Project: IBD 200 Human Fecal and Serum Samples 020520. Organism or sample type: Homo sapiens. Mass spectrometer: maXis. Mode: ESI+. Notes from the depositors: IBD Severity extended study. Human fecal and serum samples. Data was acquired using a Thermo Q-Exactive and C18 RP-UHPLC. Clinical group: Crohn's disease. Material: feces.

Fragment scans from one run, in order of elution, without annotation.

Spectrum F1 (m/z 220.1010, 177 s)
High:
205.073
Mid:
147.067, 148.075, 119.073, 203.057, 117.057, 118.065, 120.080, 146.061, 204.064
Low:
176.070, 175.063, 177.054, 145.052, 174.053, 188.046, 149.081, 206.075, 130.041, 106.065, 121.087, 104.050, 147.042, 91.055, 177.076, 146.037, 118.041, 102.046, 176.047

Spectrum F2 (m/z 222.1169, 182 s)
High:
205.073, 147.067
Mid:
148.074, 119.073, 118.065, 120.080, 179.069, 91.054, 176.070, 220.097, 177.055, 204.066
Low:
175.063, 149.079, 121.086, 206.075, 188.044, 103.054, 106.067, 147.044, 146.034, 174.030, 131.049, 193.083, 77.037, 104.051, 188.068, 178.060, 176.047, 146.059, 160.074, 93.067, 131.075, 121.065, 134.061, 164.107

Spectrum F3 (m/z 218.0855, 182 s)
High:
205.073, 203.057, 147.067
Mid:
146.060, 117.057, 148.074, 204.064, 118.064, 176.070, 119.072, 145.051, 174.055
Low:
120.079, 177.055, 121.088, 175.062, 177.077, 132.044, 119.048, 202.049, 104.051, 188.046, 176.044, 146.037, 206.074, 159.066, 133.051, 130.041, 106.065, 188.070, 90.045, 160.075

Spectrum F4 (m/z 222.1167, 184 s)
High:
205.072, 147.068
Mid:
148.075, 118.064, 119.072, 179.070, 120.080, 220.095
Low:
176.070, 188.046, 91.054, 175.063, 177.053, 206.077, 204.064, 193.086, 121.086, 149.059, 147.043, 131.048, 106.064, 178.062, 118.040, 130.039, 160.078, 104.049, 164.046, 177.075, 93.069, 146.036, 149.084, 174.032, 79.053, 135.079, 121.064, 159.068

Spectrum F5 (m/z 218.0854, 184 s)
High:
205.073, 203.057, 147.067
Mid:
118.064, 117.057, 119.072, 148.074, 146.060, 175.064, 176.069, 204.064, 120.080, 174.054, 145.051, 177.052
Low:
202.049, 149.085, 146.035, 91.055, 121.088, 188.047, 206.076, 93.056, 104.049, 177.077, 160.051, 102.047, 130.066, 179.071, 134.059, 89.039, 103.048, 190.048, 160.075, 159.063

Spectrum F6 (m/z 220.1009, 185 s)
High:
205.073
Mid:
147.068, 148.075, 203.056, 117.057, 204.064, 119.073, 118.065, 146.060, 120.079, 176.070
Low:
177.053, 206.076, 145.052, 121.086, 175.062, 174.054, 91.054, 188.045, 176.046, 149.082, 148.049, 130.041, 106.065, 147.047, 102.045, 132.047, 78.046, 160.050, 146.036, 104.049, 157.051, 218.079, 103.055, 93.070, 130.064

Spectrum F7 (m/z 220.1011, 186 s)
High:
205.073, 148.075
Mid:
117.056, 118.064, 147.067, 203.058, 119.073, 177.054, 176.069, 146.059, 175.062, 145.051, 206.073
Low:
147.043, 91.054, 121.087, 179.071, 188.047, 174.055, 146.036, 120.079, 204.062, 105.048, 149.084, 131.074, 77.038, 106.064, 188.071, 133.064, 174.033, 102.047, 130.063, 157.051, 104.050, 132.048, 119.048

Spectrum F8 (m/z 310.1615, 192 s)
High:
186.091, 200.107
Low:
198.089, 144.047, 187.092, 228.099, 201.115, 159.073, 111.087, 69.070, 198.157, 197.087, 291.150

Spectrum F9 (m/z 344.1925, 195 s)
High:
137.059, 143.048
Mid:
175.075, 151.074, 192.101, 299.128
Low:
115.053, 193.109, 138.062, 207.080, 177.081, 176.073, 239.106, 179.085, 58.064, 144.052, 145.065, 160.052, 267.101, 284.107, 235.073, 194.113, 147.043, 241.120, 119.050, 149.060, 342.134, 224.080, 162.068, 176.107, 178.084

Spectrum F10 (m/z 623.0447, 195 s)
High:
540.007
Mid:
477.990, 558.015, 475.993, 415.970, 393.971
Low:
455.989, 413.976, 541.009, 331.955, 289.944, 351.958, 457.982, 125.991

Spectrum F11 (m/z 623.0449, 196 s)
High:
540.005
Mid:
477.990, 558.017, 475.995, 455.987, 393.970
Low:
415.971, 413.978, 541.008, 331.955, 351.959, 457.984, 291.935

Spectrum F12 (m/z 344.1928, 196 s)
High:
137.059
Mid:
143.048, 175.074, 192.100, 151.075, 149.064, 84.081, 193.108, 160.049
Low:
115.054, 299.129, 176.069, 235.077, 145.064, 207.078, 268.103, 138.062, 119.046, 301.139, 146.096, 267.101, 122.040, 147.045, 177.095, 179.083, 161.059, 342.135, 86.096, 178.085, 207.120, 174.090, 194.117, 272.120, 264.073, 84.959, 212.082

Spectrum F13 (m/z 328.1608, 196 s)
High:
312.124, 313.128
Mid:
284.131, 191.092, 314.136, 282.090, 123.042, 190.088, 178.084, 285.128
Low:
204.101, 205.069, 298.111, 265.090, 204.059, 266.121, 222.068, 253.088, 270.108, 267.064, 209.095, 266.088, 110.072, 256.132, 297.114, 160.076, 283.118, 295.126, 174.091, 268.124, 186.078, 236.081, 296.126

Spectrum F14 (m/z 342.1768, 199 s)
High:
265.086, 297.113, 282.086, 237.091
Mid:
222.065, 219.079, 266.091, 207.080, 191.085, 209.096, 298.116, 194.073, 233.057, 137.059, 247.077
Low:
267.065, 279.100, 283.092, 235.074, 342.175, 205.065, 236.080, 239.068, 238.094, 220.082, 223.071, 218.070, 189.072, 251.065, 177.073, 190.078, 179.086, 181.099, 192.086, 250.060, 255.066

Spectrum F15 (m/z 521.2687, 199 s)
High:
116.069, 494.342, 321.002, 70.067

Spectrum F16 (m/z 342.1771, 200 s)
High:
265.086, 297.113, 237.092
Mid:
282.086, 191.082, 207.078, 219.080, 222.067, 209.097, 266.091, 223.071, 298.113, 166.077, 236.081
Low:
283.089, 251.069, 279.104, 84.080, 284.105, 239.064, 267.062, 205.066, 224.083, 342.172, 238.089, 194.080, 270.092, 192.091, 179.082, 195.076, 165.069, 86.095, 235.061, 208.092, 235.085, 180.010

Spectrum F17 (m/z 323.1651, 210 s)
High:
164.070, 136.075
Mid:
124.075
Low:
182.080, 165.074, 96.080, 137.081, 223.032, 265.108, 81.057

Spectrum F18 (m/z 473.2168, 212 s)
High:
442.165
Mid:
443.169
Low:
398.138, 444.168, 412.150

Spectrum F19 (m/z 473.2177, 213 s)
High:
442.167
Mid:
443.166
Low:
398.138, 444.168, 414.136, 410.135

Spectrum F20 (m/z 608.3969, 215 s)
High:
133.084, 89.058
Mid:
221.138, 176.102, 458.762, 346.145

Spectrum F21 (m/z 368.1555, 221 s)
High:
206.117
Mid:
297.115
Low:
207.124, 177.090, 266.099, 190.086, 239.109, 298.110, 146.072, 173.124, 267.100, 145.066, 190.050, 190.123, 336.121, 137.064, 265.088, 221.061, 264.109, 338.104, 204.061, 136.074, 275.074, 191.046, 294.095, 295.064, 366.222

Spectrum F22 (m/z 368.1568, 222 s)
High:
206.117
Mid:
297.113, 207.121, 267.102
Low:
266.094, 191.094, 177.090, 227.105, 239.106, 180.098, 190.085, 282.084, 162.093, 124.075, 208.089, 204.101, 310.081, 306.105, 324.123

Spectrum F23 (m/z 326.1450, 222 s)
High:
310.108, 188.070
Mid:
156.043, 311.113, 128.049, 282.114
Low:
267.095, 268.096, 280.098, 266.082, 202.087, 296.084, 123.045, 189.081, 157.053, 84.081, 237.092, 205.064, 121.064, 135.971

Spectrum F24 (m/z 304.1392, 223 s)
High:
275.095, 288.104, 276.102, 120.080
Mid:
138.089, 122.059, 276.135, 164.070, 176.897, 289.105, 148.073, 180.101, 193.171, 277.101, 297.244, 249.112

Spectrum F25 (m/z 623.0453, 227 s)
High:
540.006
Mid:
477.990, 558.017, 475.992
Low:
413.979, 455.986, 393.971, 415.973, 541.009, 331.951, 351.960, 478.985, 457.983, 289.941

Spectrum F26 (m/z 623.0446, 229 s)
High:
540.005
Mid:
477.989, 558.017, 475.992, 393.970, 455.988
Low:
415.974, 541.009, 331.951, 413.977, 351.958, 457.985, 289.941, 478.992

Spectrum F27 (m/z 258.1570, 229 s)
High:
164.094
Mid:
134.083
Low:
124.073, 110.070, 155.088, 141.094, 175.006, 162.105, 126.093, 135.083, 105.071, 150.981, 129.023, 131.016, 111.078

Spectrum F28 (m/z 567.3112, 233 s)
High:
339.165, 564.290, 133.086
Mid:
564.793, 177.111, 89.060, 303.171, 197.126, 565.266, 382.141, 123.045, 552.140, 120.082, 183.113

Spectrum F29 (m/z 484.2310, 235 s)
High:
158.117, 112.112
Mid:
258.134, 176.128, 95.085, 230.137, 356.103
Low:
109.100, 159.117, 113.096, 123.079, 180.101, 166.084, 74.024, 130.123, 240.127, 259.138, 231.149, 113.115, 212.128, 127.113, 181.102, 194.116, 338.084, 241.127, 466.207, 69.069, 177.129, 152.069, 141.093

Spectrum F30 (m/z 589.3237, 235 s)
High:
586.303, 586.811, 133.083, 305.157, 587.192, 303.178, 587.300, 89.058, 525.237, 375.195, 187.095
Mid:
261.129, 512.609, 86.095, 281.134

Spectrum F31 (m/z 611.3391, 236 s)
High:
133.086, 608.827, 608.313, 89.059, 177.122
Mid:
609.292, 313.162, 608.573, 497.107, 393.209, 537.892, 291.115, 505.653, 473.167

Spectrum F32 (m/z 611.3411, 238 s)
High:
133.086, 303.170, 608.316
Mid:
304.178, 609.315, 419.228, 199.100, 608.817, 109.056, 120.080, 137.057, 481.284

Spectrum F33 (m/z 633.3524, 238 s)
High:
631.333, 630.329, 89.058, 166.089, 133.085
Mid:
515.184, 588.213, 157.088, 177.109

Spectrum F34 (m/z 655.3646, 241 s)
High:
652.338, 652.849
Mid:
133.085, 303.173, 653.336, 457.195, 437.229, 632.414, 305.161, 313.128, 241.050

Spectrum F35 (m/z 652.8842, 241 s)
High:
133.086, 89.058, 243.125, 303.166
Mid:
131.070, 649.305, 111.041, 178.061, 339.164, 438.244

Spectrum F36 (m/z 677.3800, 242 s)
High:
674.354, 133.085, 89.059
Mid:
393.210, 675.249, 177.110, 419.232, 252.130, 675.375, 674.858, 349.180, 70.068, 305.160

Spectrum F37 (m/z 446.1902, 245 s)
High:
365.102, 383.111, 350.078, 428.169
Mid:
355.118, 352.092, 324.100, 193.049, 366.106, 335.090, 351.081, 325.104, 334.085, 384.116, 207.065, 165.054, 353.096
Low:
233.104, 429.173, 307.096, 321.075, 308.101, 332.066, 327.120, 337.071, 339.119, 292.073, 335.055, 209.044, 322.084, 189.054, 327.084, 323.090, 340.093, 368.087, 337.105

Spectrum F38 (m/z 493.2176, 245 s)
High:
249.111
Mid:
220.972, 267.123, 127.111, 167.105, 202.962
Low:
185.115, 109.103, 347.077, 250.113, 206.079, 265.103, 257.121, 252.126, 233.067, 251.122, 221.120, 292.104, 208.097, 267.081, 111.043, 133.087, 128.957

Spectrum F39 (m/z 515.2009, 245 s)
High:
513.173, 198.965, 343.081, 387.069, 242.954
Mid:
371.073, 369.054, 287.094, 224.944, 389.071
Low:
388.192, 105.069, 305.096, 345.078, 85.030, 325.047, 327.171, 67.059, 476.213, 179.119, 186.997

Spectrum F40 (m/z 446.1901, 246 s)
High:
365.102, 383.112, 350.079, 428.171
Mid:
352.095, 324.099, 355.118, 193.049, 335.091, 334.083, 309.076, 351.085, 366.106, 165.052, 233.106, 384.115, 307.098, 207.065, 353.099, 325.106, 368.088, 429.173, 307.060, 323.091
Low:
327.122, 321.078, 296.106, 337.072, 322.080, 327.085, 356.121, 292.075, 297.111, 339.124, 308.104, 189.053
